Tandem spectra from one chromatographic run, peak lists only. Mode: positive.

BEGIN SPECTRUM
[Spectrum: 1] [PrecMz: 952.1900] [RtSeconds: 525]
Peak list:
373.193; 37
933.934; 57
949.224; 57
949.302; 57
949.354; 57
949.419; 100
949.536; 75
949.584; 57
949.675; 75
950.524; 57
END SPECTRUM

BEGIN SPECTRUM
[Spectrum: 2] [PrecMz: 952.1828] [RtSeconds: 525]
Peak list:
949.298; 2
949.328; 2
949.441; 4
949.553; 4
949.666; 2
949.809; 2
952.192; 100
END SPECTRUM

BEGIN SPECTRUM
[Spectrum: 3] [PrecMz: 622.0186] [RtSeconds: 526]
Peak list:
70.063; 100
84.047; 100
86.093; 100
104.048; 100
104.107; 100
195.086; 100
END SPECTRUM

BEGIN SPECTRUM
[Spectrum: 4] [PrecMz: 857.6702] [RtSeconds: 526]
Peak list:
72.078; 16
84.042; 11
102.051; 11
678.707; 16
682.619; 16
817.323; 21
817.460; 16
817.556; 16
817.705; 21
857.669; 100
END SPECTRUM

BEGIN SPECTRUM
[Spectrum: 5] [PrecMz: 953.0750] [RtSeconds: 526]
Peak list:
184.068; 6
700.378; 3
857.480; 6
857.570; 6
857.661; 6
857.859; 6
934.234; 6
949.860; 6
949.989; 6
953.063; 100
END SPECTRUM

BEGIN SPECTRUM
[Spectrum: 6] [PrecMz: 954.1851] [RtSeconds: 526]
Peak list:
104.114; 1
184.072; 1
216.143; 1
854.680; 1
856.032; 1
857.575; 1
857.891; 1
857.966; 1
952.503; 2
954.187; 100
END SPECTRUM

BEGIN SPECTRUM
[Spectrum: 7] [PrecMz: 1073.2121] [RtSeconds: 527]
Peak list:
184.078; 2
367.131; 1
903.531; 1
1000.815; 1
1066.717; 1
1069.960; 2
1070.098; 2
1070.143; 2
1070.212; 2
1073.216; 100
END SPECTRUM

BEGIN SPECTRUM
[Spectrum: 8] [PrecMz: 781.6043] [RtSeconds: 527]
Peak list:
70.068; 67
72.074; 33
84.079; 33
86.096; 67
102.048; 67
104.054; 67
129.097; 67
260.110; 67
261.103; 67
781.606; 100
END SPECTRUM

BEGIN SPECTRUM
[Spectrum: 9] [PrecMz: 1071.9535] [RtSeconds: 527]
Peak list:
184.070; 5
858.662; 5
858.773; 10
858.864; 10
858.967; 5
859.057; 5
859.177; 5
935.635; 5
1069.078; 10
1071.961; 100
END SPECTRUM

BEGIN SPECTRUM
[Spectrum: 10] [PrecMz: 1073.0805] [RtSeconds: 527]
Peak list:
367.120; 1
858.876; 1
858.958; 1
858.991; 1
859.090; 1
1040.777; 1
1055.526; 1
1069.823; 3
1071.478; 3
1073.093; 100
END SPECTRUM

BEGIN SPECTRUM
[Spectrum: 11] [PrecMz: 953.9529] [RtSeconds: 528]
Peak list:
731.433; 1
936.069; 1
950.887; 1
950.982; 1
951.008; 1
951.095; 2
951.208; 1
951.307; 1
951.416; 1
953.962; 100
END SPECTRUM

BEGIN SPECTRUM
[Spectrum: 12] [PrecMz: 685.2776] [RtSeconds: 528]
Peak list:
70.066; 24
184.078; 24
263.144; 89
356.064; 24
429.070; 24
430.081; 32
598.239; 32
607.313; 69
607.351; 32
641.297; 100
END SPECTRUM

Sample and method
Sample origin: Homo sapiens
Acquired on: ABI Sciex 6600 TripleTOF
Run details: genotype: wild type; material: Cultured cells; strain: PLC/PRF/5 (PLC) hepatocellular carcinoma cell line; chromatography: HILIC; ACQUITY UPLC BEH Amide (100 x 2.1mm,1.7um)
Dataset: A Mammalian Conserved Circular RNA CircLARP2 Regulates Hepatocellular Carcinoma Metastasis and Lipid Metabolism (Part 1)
